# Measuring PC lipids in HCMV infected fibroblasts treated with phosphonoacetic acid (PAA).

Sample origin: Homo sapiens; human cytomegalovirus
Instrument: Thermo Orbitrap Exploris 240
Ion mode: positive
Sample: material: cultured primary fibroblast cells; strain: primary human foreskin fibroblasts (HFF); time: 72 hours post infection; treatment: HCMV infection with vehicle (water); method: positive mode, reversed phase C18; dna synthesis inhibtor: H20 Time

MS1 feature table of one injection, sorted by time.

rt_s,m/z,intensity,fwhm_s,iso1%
548,678.604,7.4e4,4,-
549,750.698,2.5e5,9,37
549,708.650,2.5e5,9,39
549,841.715,2.2e5,10,-
549,671.558,1.9e5,10,55
549,834.635,1.2e5,4,-
549,549.241,9.7e4,25,-
549,788.545,8.5e4,8,-
549,768.552,8.0e4,16,-
550,593.550,5.7e5,5,41
550,628.587,5.0e5,5,35
550,633.543,3.7e5,5,46
550,670.634,3.4e5,6,55
550,712.681,3.1e5,5,67
550,685.654,1.6e5,5,-
550,846.680,1.1e5,23,-
550,621.629,1.0e5,7,-
550,640.663,9.9e4,5,-
550,722.749,8.6e4,5,-
550,485.467,7.5e4,10,-
550,1028.651,7.3e4,12,-
550,311.234,7.2e4,13,-
551,649.592,1.6e5,5,-
551,518.384,6.5e4,16,-
551,684.628,2.4e5,8,-
551,1030.805,1.2e5,7,69
551,699.256,1.2e5,23,-
551,654.313,7.7e4,21,-
551,844.606,6.7e4,10,-
552,906.259,5.7e5,4,63
552,559.493,7.6e4,6,-
552,873.704,7.5e4,11,-
553,852.646,5.0e5,6,51
553,874.624,1.9e5,5,-
553,898.717,1.2e5,15,-
553,944.710,7.2e4,9,-
554,878.700,2.9e5,14,63
554,823.677,1.4e5,14,-
554,1010.603,1.2e5,4,-
554,446.888,9.2e4,26,-
554,880.676,9.0e4,4,-
554,515.891,6.5e4,12,-
554,762.218,6.5e4,17,-
555,896.710,4.8e5,24,-
555,748.620,7.3e4,9,-
555,221.117,7.3e4,24,-
556,856.679,6.6e5,7,51
556,878.662,2.1e5,9,-
556,362.926,1.2e5,50,-
556,610.624,1.1e5,13,-
557,688.600,7.6e5,5,44
557,920.710,3.6e5,13,80
557,808.602,2.1e5,4,-
557,512.416,8.9e4,7,-
557,488.872,8.0e4,15,-
557,467.383,7.3e4,19,-
557,445.120,6.6e4,18,-
558,1322.264,6.0e5,4,86
558,765.744,4.4e5,5,58
558,822.673,2.9e5,18,-
558,844.734,2.8e5,13,37
558,614.623,1.6e5,4,-
558,239.225,1.1e5,7,-
558,590.478,1.1e5,17,-
558,311.295,7.6e4,18,-
559,897.713,2.9e5,20,-
559,1056.821,1.3e5,7,55
559,865.713,1.0e5,8,-
559,779.592,8.7e4,27,-
560,698.642,7.2e5,4,47
560,749.750,4.5e5,5,-
560,735.734,3.7e5,7,-
560,720.698,1.8e5,4,-
560,596.609,1.2e5,10,-
561,763.765,6.1e5,5,53
561,843.731,4.5e5,14,-
561,692.619,6.9e4,10,-
562,670.597,1.9e5,4,-
562,489.313,1.4e5,7,-
562,855.703,1.1e5,18,-
563,705.517,4.1e5,6,-
563,1323.212,2.3e5,4,-
563,884.710,1.9e5,19,-
563,799.507,1.7e5,5,-
563,738.548,1.7e5,7,-
563,946.725,1.1e5,22,-
563,592.457,1.0e5,17,-
564,1032.880,8.1e5,4,54
564,740.677,3.9e5,6,50
564,1289.104,3.7e5,4,-
564,732.534,3.5e5,4,-
564,656.618,3.4e5,5,-
564,715.546,2.9e5,6,-
564,1055.483,2.7e5,5,-
564,625.643,2.2e5,18,-
564,724.681,2.0e5,6,-
564,248.025,9.6e4,20,-
565,648.586,1.4e5,6,-
566,721.755,2.2e5,4,-
566,854.699,2.0e5,27,-
